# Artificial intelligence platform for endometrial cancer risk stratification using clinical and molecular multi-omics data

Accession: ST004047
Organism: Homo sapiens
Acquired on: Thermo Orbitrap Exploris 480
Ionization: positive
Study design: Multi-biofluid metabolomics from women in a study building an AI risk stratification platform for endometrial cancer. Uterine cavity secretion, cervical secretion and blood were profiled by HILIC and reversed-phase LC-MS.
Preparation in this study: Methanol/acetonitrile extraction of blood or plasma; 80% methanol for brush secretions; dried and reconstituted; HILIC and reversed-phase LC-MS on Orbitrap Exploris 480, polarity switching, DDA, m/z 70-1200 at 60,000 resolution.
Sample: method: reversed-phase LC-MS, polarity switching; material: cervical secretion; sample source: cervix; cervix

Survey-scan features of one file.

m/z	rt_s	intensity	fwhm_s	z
486.996	36	8.8e5	3	-
137.029	36	8.2e5	4	-
299.009	36	6.8e5	3	-
304.970	36	6.6e5	2	-
88.023	37	3.4e6	4	-
82.014	37	2.4e6	4	-
638.999	37	2.3e6	4	-
130.086	37	2.2e6	5	-
100.024	37	1.4e6	5	-
228.984	37	1.2e6	4	-
203.076	37	1.1e6	5	-
72.028	37	1.1e6	5	-
748.982	37	1.1e6	3	-
71.530	37	1.0e6	4	-
584.980	37	9.2e5	3	-
90.526	37	9.2e5	3	-
198.989	37	9.2e5	4	-
392.990	37	7.2e5	4	-
202.056	37	6.4e5	4	-
70.013	37	2.8e6	5	-
179.040	37	2.3e6	5	-
82.537	37	2.0e6	6	-
160.045	37	1.7e6	5	-
179.076	37	1.2e6	6	-
83.015	37	3.8e5	3	-
919.004	38	4.2e6	3	1
821.025	38	3.5e6	4	1
147.113	38	2.3e6	4	-
721.001	38	2.2e6	4	-
1001.009	38	1.9e6	3	-
556.996	38	1.7e6	4	-
177.061	38	1.5e6	6	-
254.983	38	1.5e6	6	-
169.095	38	1.1e6	5	-
138.938	38	1.1e6	7	-
116.071	38	1.0e6	4	-
685.964	38	7.6e5	3	-
956.971	39	3.7e6	3	-
218.943	39	3.6e6	5	-
770.973	39	3.5e6	3	-
688.970	39	3.0e6	3	-
606.967	39	2.9e6	4	-
852.975	39	2.9e6	3	-
84.558	39	2.8e6	3	-
966.025	39	2.7e6	3	-
802.019	39	2.6e6	3	2
903.028	39	2.3e6	3	1
587.076	39	1.7e6	3	-
77.221	39	1.7e6	3	-
985.031	39	1.5e6	3	-
765.097	39	1.5e6	4	-
540.938	39	1.4e6	5	-
803.006	39	1.4e6	3	-
582.995	39	1.4e6	5	-
376.931	39	1.3e6	5	-
1083.011	39	1.3e6	3	-
95.444	39	1.2e6	3	-
122.964	39	6.6e5	5	-
598.969	39	6.3e5	3	-
892.009	39	4.0e6	3	-
355.083	39	3.8e6	5	-
75.446	39	3.8e6	4	-
1038.973	39	3.6e6	3	-
562.929	39	3.0e6	3	-
500.992	39	2.6e6	4	-
382.949	39	2.5e6	5	-
519.088	39	2.3e6	4	-
617.066	39	2.2e6	3	-
664.998	39	2.2e6	3	-
480.926	39	2.0e6	3	-
644.933	39	1.9e6	3	-
371.056	39	1.9e6	3	-
829.004	39	1.8e6	3	-
843.521	39	1.6e6	3	-
302.944	39	1.3e6	3	-
418.989	39	1.3e6	4	-
86.333	39	1.2e6	3	-
207.051	39	1.1e6	5	-
155.068	39	9.6e5	9	-
797.978	40	1.2e6	5	-
484.890	41	3.3e6	3	-
564.896	41	2.9e6	2	-
386.913	41	2.9e6	2	-
788.858	41	2.8e6	2	-
162.951	41	2.7e6	3	-
688.883	41	2.6e6	2	-
606.880	41	2.6e6	2	-
342.931	41	1.0e6	3	-
178.059	41	7.0e5	4	-
580.001	41	4.0e6	3	-
384.916	41	3.7e6	3	-
220.910	41	3.6e6	4	-
114.893	41	3.3e6	5	-
497.998	41	3.2e6	3	-
349.966	41	3.1e6	3	-
284.010	41	2.6e6	3	-
278.900	41	2.6e6	3	-
222.907	41	1.8e6	4	-
219.083	41	1.7e6	3	-
595.975	41	1.6e6	3	-
